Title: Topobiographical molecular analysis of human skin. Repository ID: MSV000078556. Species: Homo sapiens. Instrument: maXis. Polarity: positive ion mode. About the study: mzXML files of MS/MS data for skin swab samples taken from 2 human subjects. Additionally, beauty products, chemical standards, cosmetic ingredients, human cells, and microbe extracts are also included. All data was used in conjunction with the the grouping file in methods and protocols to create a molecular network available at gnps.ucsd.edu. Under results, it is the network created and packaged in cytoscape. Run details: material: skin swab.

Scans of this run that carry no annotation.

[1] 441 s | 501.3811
{"mz_array": [131.001, 135.118, 141.115, 147.067, 149.099, 152.992, 177.010, 205.152, 261.215, 263.140, 277.112, 305.255, 348.253, 355.252, 362.733, 363.271, 379.140, 414.312, 431.178, 433.178, 441.284, 445.802, 481.376, 481.402, 483.363, 498.356, 499.293, 499.371, 501.375],
 "intensity_array": [48, 50, 171, 53, 70, 50, 55, 55, 50, 48, 55, 48, 63, 48, 53, 65, 48, 73, 45, 33, 48, 48, 101, 55, 58, 116, 53, 159, 999]}

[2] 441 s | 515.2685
{"mz_array": [101.063, 119.008, 123.081, 142.938, 159.066, 208.914, 211.974, 213.104, 219.125, 265.141, 267.168, 283.260, 295.234, 311.235, 353.250, 370.782, 376.272, 391.278, 391.340, 395.290, 397.270, 398.274, 399.270, 411.292, 426.303, 435.302, 436.301, 436.397, 439.286, 455.309, 456.317, 495.364, 501.838, 512.340, 513.352, 515.262],
 "intensity_array": [8, 8, 8, 29, 8, 9, 9, 10, 8, 9, 9, 13, 12, 10, 8, 8, 17, 11, 22, 8, 72, 34, 13, 9, 8, 15, 11, 21, 11, 44, 20, 8, 8, 17, 178, 999]}

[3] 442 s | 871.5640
{"mz_array": [142.938, 395.308, 435.301, 514.361, 515.263, 516.266, 517.264, 518.264],
 "intensity_array": [30, 54, 49, 21, 999, 295, 105, 22]}

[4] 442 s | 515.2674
{"mz_array": [123.050, 142.111, 142.939, 143.935, 161.108, 177.041, 177.093, 177.115, 178.088, 197.130, 248.235, 255.225, 259.131, 260.137, 263.150, 287.203, 312.242, 320.193, 321.182, 337.161, 339.234, 376.768, 391.337, 397.269, 398.274, 411.299, 435.303, 436.402, 454.093, 455.305, 456.322, 480.226, 512.338, 513.232, 513.353, 515.261],
 "intensity_array": [22, 20, 52, 20, 21, 20, 19, 21, 32, 23, 19, 25, 57, 22, 19, 19, 19, 25, 19, 21, 34, 24, 57, 73, 59, 27, 26, 36, 20, 55, 27, 25, 29, 19, 144, 999]}

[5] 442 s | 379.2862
{"mz_array": [107.086, 111.982, 122.104, 140.066, 152.999, 153.115, 167.147, 181.123, 215.024, 232.081, 245.081, 245.218, 250.087, 267.090, 267.259, 269.085, 269.176, 284.249, 294.186, 319.204, 331.153, 335.151, 340.135, 340.186, 357.245, 358.256, 363.313, 366.161, 376.273, 376.339, 376.775, 377.273, 377.313, 379.283],
 "intensity_array": [44, 35, 39, 37, 44, 50, 48, 43, 35, 28, 35, 35, 37, 43, 37, 35, 48, 37, 35, 46, 35, 33, 39, 35, 35, 39, 41, 37, 41, 35, 95, 56, 35, 999]}

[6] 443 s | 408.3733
{"mz_array": [97.105, 133.085, 139.146, 165.090, 177.113, 178.011, 188.083, 195.123, 196.125, 209.126, 248.254, 281.174, 285.282, 286.280, 297.229, 311.186, 317.197, 321.086, 322.159, 329.311, 336.165, 367.190, 388.198, 391.342, 391.409, 392.345],
 "intensity_array": [67, 154, 73, 55, 178, 61, 61, 341, 67, 58, 67, 58, 93, 55, 58, 55, 55, 61, 58, 105, 64, 58, 55, 999, 55, 108]}

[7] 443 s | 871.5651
{"mz_array": [129.054, 142.935, 209.158, 235.989, 239.087, 250.052, 250.955, 269.095, 283.265, 284.259, 301.180, 334.156, 345.299, 346.253, 366.134, 366.313, 395.318, 396.320, 397.280, 413.325, 429.297, 435.304, 437.317, 449.259, 485.302, 513.183, 515.261, 516.263, 517.269, 518.271, 519.195, 530.362, 533.210, 600.432, 840.285, 869.565],
 "intensity_array": [34, 40, 40, 40, 34, 38, 36, 34, 36, 34, 36, 34, 34, 44, 40, 38, 147, 47, 45, 42, 34, 38, 42, 36, 40, 74, 999, 314, 169, 54, 54, 36, 45, 34, 45, 31]}

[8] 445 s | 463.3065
{"mz_array": [171.134, 178.141, 183.022, 191.926, 233.221, 237.215, 239.145, 266.944, 289.100, 326.205, 331.164, 358.223, 365.222, 385.168, 397.300, 426.344, 460.370, 461.321, 463.301],
 "intensity_array": [66, 77, 80, 80, 66, 80, 70, 73, 77, 70, 70, 70, 77, 66, 66, 70, 118, 157, 999]}

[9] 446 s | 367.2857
{"mz_array": [98.965, 103.053, 126.967, 147.120, 157.034, 170.999, 177.123, 178.994, 179.090, 190.074, 217.035, 219.033, 225.041, 249.151, 262.080, 279.031, 280.138, 290.298, 297.078, 324.150, 324.322, 325.152, 325.189, 343.178, 348.795, 365.136, 365.278, 367.283],
 "intensity_array": [54, 64, 76, 73, 60, 70, 64, 60, 76, 70, 124, 57, 64, 73, 60, 83, 73, 70, 70, 60, 99, 111, 67, 60, 70, 903, 51, 999]}

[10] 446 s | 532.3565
{"mz_array": [119.086, 133.064, 133.088, 141.094, 146.092, 159.121, 197.231, 217.122, 221.136, 233.084, 239.151, 257.163, 277.092, 285.275, 294.288, 303.964, 308.822, 313.211, 328.218, 330.309, 362.222, 363.279, 364.268, 425.134, 435.367, 436.370, 437.372, 452.395, 453.402, 454.403, 457.350, 473.830, 495.370, 529.346, 529.497, 530.349],
 "intensity_array": [166, 38, 56, 32, 32, 37, 32, 32, 67, 38, 93, 37, 37, 34, 35, 40, 32, 82, 35, 37, 32, 38, 32, 48, 999, 283, 43, 753, 147, 67, 40, 32, 32, 146, 40, 80]}

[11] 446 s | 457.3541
{"mz_array": [133.099, 137.131, 139.073, 145.114, 149.012, 160.083, 163.146, 165.130, 167.186, 169.099, 187.095, 189.102, 199.126, 202.100, 205.160, 212.107, 229.193, 235.092, 257.224, 265.260, 287.176, 289.154, 311.246, 311.276, 331.164, 345.247, 371.205, 380.271, 382.294, 410.323, 413.186, 418.255, 422.351, 438.903, 455.307, 457.348],
 "intensity_array": [34, 41, 36, 36, 36, 45, 48, 37, 34, 39, 86, 45, 43, 37, 34, 37, 36, 45, 34, 34, 34, 34, 39, 43, 41, 45, 32, 39, 34, 48, 45, 34, 48, 34, 118, 999]}

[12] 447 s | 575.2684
{"mz_array": [111.083, 119.086, 125.094, 125.976, 198.136, 198.963, 211.132, 243.159, 251.122, 273.154, 308.188, 309.284, 311.136, 318.154, 319.197, 323.177, 326.212, 343.212, 355.206, 387.877, 397.193, 417.251, 432.330, 447.807, 459.988, 461.960, 479.395, 491.307, 493.286, 513.323, 539.393, 548.840, 572.218, 572.466, 573.244, 575.261],
 "intensity_array": [64, 70, 59, 73, 70, 64, 70, 56, 59, 59, 50, 56, 85, 64, 53, 88, 73, 53, 82, 67, 59, 56, 64, 62, 56, 82, 144, 56, 82, 56, 56, 67, 67, 56, 114, 999]}

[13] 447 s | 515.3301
{"mz_array": [95.088, 107.084, 125.127, 133.086, 151.099, 178.103, 197.228, 209.121, 239.148, 241.216, 245.143, 248.135, 249.185, 250.156, 253.146, 285.280, 297.212, 298.251, 303.202, 309.193, 314.212, 319.716, 327.261, 338.217, 354.263, 356.261, 371.213, 371.256, 381.272, 398.276, 435.368, 436.374, 437.369, 455.302, 469.357, 513.350],
 "intensity_array": [83, 79, 79, 151, 87, 79, 72, 75, 230, 72, 83, 83, 75, 102, 98, 140, 72, 98, 136, 98, 75, 83, 72, 75, 72, 79, 79, 136, 75, 117, 999, 377, 102, 124, 79, 618]}

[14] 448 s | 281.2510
{"mz_array": [93.072, 95.085, 97.101, 105.069, 107.085, 109.101, 111.116, 115.073, 119.087, 121.099, 123.116, 125.133, 133.101, 135.116, 137.097, 137.131, 147.118, 149.132, 151.113, 161.132, 163.147, 165.129, 165.164, 167.141, 175.148, 179.144, 179.181, 189.162, 193.158, 207.172, 219.212, 221.225, 245.226, 246.228, 263.237, 264.239],
 "intensity_array": [99, 128, 125, 107, 100, 379, 234, 98, 247, 112, 104, 135, 172, 157, 154, 100, 149, 143, 133, 263, 160, 183, 128, 106, 235, 124, 128, 136, 160, 139, 111, 129, 999, 121, 569, 183]}

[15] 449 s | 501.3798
{"mz_array": [128.894, 135.079, 147.050, 153.021, 165.128, 189.178, 198.137, 207.136, 233.139, 235.061, 258.143, 323.281, 339.292, 344.273, 350.141, 357.226, 370.204, 419.125, 481.412, 498.358, 499.384, 501.374],
 "intensity_array": [85, 71, 71, 71, 68, 71, 71, 89, 103, 75, 71, 68, 78, 68, 71, 82, 92, 71, 50, 309, 92, 999]}

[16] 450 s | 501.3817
{"mz_array": [105.067, 147.045, 166.988, 171.119, 201.137, 209.167, 213.156, 226.218, 259.112, 303.285, 315.231, 338.220, 346.260, 356.265, 362.041, 451.377, 482.380, 498.363, 499.372, 501.376],
 "intensity_array": [41, 39, 37, 37, 41, 47, 47, 41, 37, 37, 37, 37, 37, 39, 51, 45, 41, 117, 197, 999]}

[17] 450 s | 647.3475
{"mz_array": [91.058, 95.123, 96.021, 113.087, 137.980, 141.116, 142.938, 162.145, 163.075, 187.019, 195.056, 239.086, 243.116, 245.166, 248.066, 251.179, 251.233, 265.099, 283.111, 295.217, 296.215, 352.298, 353.169, 371.242, 391.281, 525.393, 527.331, 527.390, 528.395, 543.376, 567.377, 568.457, 577.309, 627.674, 645.421, 647.342],
 "intensity_array": [36, 30, 31, 35, 33, 33, 82, 33, 31, 30, 33, 103, 44, 31, 36, 36, 30, 40, 30, 30, 33, 33, 37, 50, 35, 37, 33, 255, 77, 50, 44, 37, 39, 35, 42, 999]}

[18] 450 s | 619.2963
{"mz_array": [97.064, 109.097, 116.078, 141.113, 141.915, 149.131, 167.037, 187.003, 203.135, 209.011, 224.162, 236.145, 237.065, 263.198, 271.068, 272.242, 283.259, 307.195, 308.190, 317.190, 322.170, 326.212, 351.234, 379.198, 387.892, 407.276, 487.336, 523.412, 536.318, 540.449, 541.454, 575.439, 616.403, 617.248, 617.563, 619.288],
 "intensity_array": [59, 65, 59, 57, 57, 57, 57, 57, 57, 57, 57, 78, 70, 59, 54, 57, 59, 97, 67, 65, 59, 135, 110, 67, 54, 62, 59, 73, 89, 417, 124, 57, 81, 108, 75, 999]}

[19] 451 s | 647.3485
{"mz_array": [131.011, 135.112, 142.939, 173.098, 185.957, 193.047, 195.060, 237.066, 239.087, 243.122, 265.106, 279.238, 283.109, 287.147, 307.198, 310.137, 313.216, 348.250, 411.308, 419.048, 435.320, 439.326, 440.362, 479.986, 499.363, 501.369, 523.367, 527.393, 528.397, 543.384, 550.448, 563.442, 567.386, 568.386, 568.476, 647.341],
 "intensity_array": [12, 10, 27, 11, 10, 14, 22, 13, 41, 13, 20, 9, 15, 46, 13, 12, 10, 10, 14, 10, 11, 15, 10, 11, 12, 10, 12, 164, 59, 35, 10, 17, 36, 19, 21, 999]}

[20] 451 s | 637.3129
{"mz_array": [105.063, 109.066, 116.085, 130.075, 133.100, 147.077, 147.117, 148.115, 175.012, 257.061, 267.119, 283.111, 298.155, 305.206, 307.015, 313.121, 313.207, 337.021, 338.018, 344.147, 349.234, 356.036, 393.084, 465.330, 481.822, 501.377, 561.378, 581.252, 582.249, 590.917, 595.478, 608.095, 633.031, 635.319, 635.473, 637.304],
 "intensity_array": [50, 48, 45, 50, 48, 45, 161, 59, 66, 57, 61, 52, 54, 50, 48, 50, 75, 251, 70, 54, 57, 59, 63, 50, 50, 111, 113, 143, 88, 50, 84, 52, 48, 68, 48, 999]}

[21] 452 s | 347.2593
{"mz_array": [97.102, 203.178, 255.235, 297.260, 301.097, 305.255, 307.276, 331.215, 347.256],
 "intensity_array": [42, 37, 39, 31, 41, 52, 48, 44, 999]}

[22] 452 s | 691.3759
{"mz_array": [111.039, 119.086, 125.063, 133.028, 142.939, 155.129, 191.062, 195.059, 239.086, 245.141, 284.115, 309.124, 311.224, 327.128, 348.243, 366.144, 391.342, 395.230, 426.192, 437.849, 441.234, 527.381, 528.396, 571.417, 572.420, 573.423, 589.427, 590.433, 591.436, 603.313, 611.460, 612.504, 681.391, 682.201, 688.452, 691.367],
 "intensity_array": [22, 28, 21, 29, 40, 21, 21, 44, 37, 22, 28, 23, 27, 58, 22, 22, 22, 22, 22, 28, 31, 22, 26, 306, 83, 23, 30, 67, 80, 31, 28, 28, 22, 24, 29, 999]}

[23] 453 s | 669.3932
{"mz_array": [283.261, 347.248, 359.219, 434.731, 479.302, 545.400, 546.402, 567.461, 569.491, 584.471, 586.480, 589.428, 590.433, 591.434, 648.407, 653.480],
 "intensity_array": [54, 32, 26, 24, 20, 215, 34, 23, 27, 27, 63, 999, 333, 90, 20, 27]}

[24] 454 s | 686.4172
{"mz_array": [177.049, 221.077, 239.083, 257.246, 304.117, 451.119, 545.411, 571.420, 589.428, 590.431, 591.436, 605.400, 606.404, 607.398],
 "intensity_array": [20, 30, 30, 20, 22, 21, 34, 137, 999, 313, 88, 110, 29, 28]}

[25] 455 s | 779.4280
{"mz_array": [107.006, 117.090, 137.999, 149.094, 181.053, 235.174, 255.241, 256.173, 287.149, 295.220, 391.282, 397.185, 398.239, 405.997, 427.268, 571.420, 585.299, 593.568, 602.426, 659.475, 660.471, 661.478, 675.441, 677.473, 678.484, 679.486, 680.489, 691.383, 699.528, 737.005, 764.536, 770.915, 775.548, 776.567, 777.482, 779.418],
 "intensity_array": [26, 27, 27, 26, 25, 31, 26, 25, 26, 27, 41, 26, 26, 32, 27, 30, 25, 27, 25, 181, 168, 54, 51, 100, 137, 189, 102, 54, 49, 26, 35, 26, 32, 30, 35, 999]}

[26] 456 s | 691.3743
{"mz_array": [81.093, 89.058, 95.084, 107.006, 118.088, 133.087, 142.937, 212.974, 215.126, 221.144, 239.088, 241.250, 243.122, 265.101, 287.148, 329.306, 347.262, 365.132, 369.359, 373.190, 374.259, 376.235, 382.271, 435.299, 527.385, 568.853, 571.415, 572.419, 589.437, 590.434, 591.440, 611.478, 618.251, 633.416, 689.490, 691.367],
 "intensity_array": [28, 28, 36, 31, 27, 34, 34, 31, 28, 40, 39, 30, 50, 48, 55, 31, 30, 38, 28, 36, 32, 36, 36, 34, 57, 35, 315, 127, 42, 43, 30, 63, 36, 30, 30, 999]}

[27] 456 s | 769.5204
{"mz_array": [133.084, 154.004, 219.104, 247.071, 277.151, 423.831, 451.217, 497.922, 512.260, 517.330, 655.491, 672.528, 673.529, 674.300, 674.532, 675.255, 676.542, 677.480, 678.472, 693.479, 743.572, 766.466, 767.469],
 "intensity_array": [52, 57, 63, 60, 57, 60, 54, 57, 54, 54, 40, 847, 484, 57, 54, 54, 66, 999, 77, 57, 54, 43, 83]}

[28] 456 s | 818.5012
{"mz_array": [121.099, 128.064, 133.087, 137.108, 147.120, 154.931, 159.081, 169.055, 177.110, 195.073, 209.095, 211.144, 233.072, 243.118, 268.124, 317.126, 365.168, 377.192, 387.255, 473.341, 479.494, 519.444, 630.562, 691.408, 703.496, 716.552, 717.553, 718.550, 719.558, 721.507, 721.965, 722.512, 723.508, 724.507, 735.396, 816.544],
 "intensity_array": [38, 22, 45, 28, 26, 24, 21, 24, 24, 26, 28, 21, 45, 30, 22, 21, 28, 28, 22, 28, 25, 26, 21, 27, 65, 42, 100, 51, 22, 999, 22, 446, 72, 60, 33, 29]}

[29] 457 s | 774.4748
{"mz_array": [125.107, 221.133, 231.206, 265.134, 267.135, 285.266, 286.197, 288.033, 300.039, 309.123, 326.222, 330.195, 355.349, 365.324, 385.254, 400.293, 431.350, 509.357, 524.245, 659.472, 672.526, 673.536, 674.534, 675.533, 677.481, 678.487, 679.483, 680.481, 681.495, 706.397, 708.015, 771.531],
 "intensity_array": [28, 23, 21, 22, 23, 20, 20, 20, 28, 22, 21, 22, 20, 23, 20, 20, 21, 21, 21, 96, 47, 25, 55, 50, 999, 433, 163, 21, 20, 20, 20, 22]}

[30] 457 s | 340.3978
{"mz_array": [92.053, 101.095, 105.031, 123.116, 130.077, 155.104, 163.071, 164.069, 187.160, 201.168, 233.234, 239.246, 243.214, 257.239, 258.257, 261.217, 279.235, 295.197, 296.181, 298.175, 301.203, 303.295, 313.208, 314.206, 331.216, 333.222, 338.105, 340.394],
 "intensity_array": [46, 48, 89, 52, 46, 48, 112, 48, 43, 57, 41, 46, 75, 82, 48, 39, 80, 89, 48, 48, 50, 48, 62, 43, 46, 43, 121, 999]}
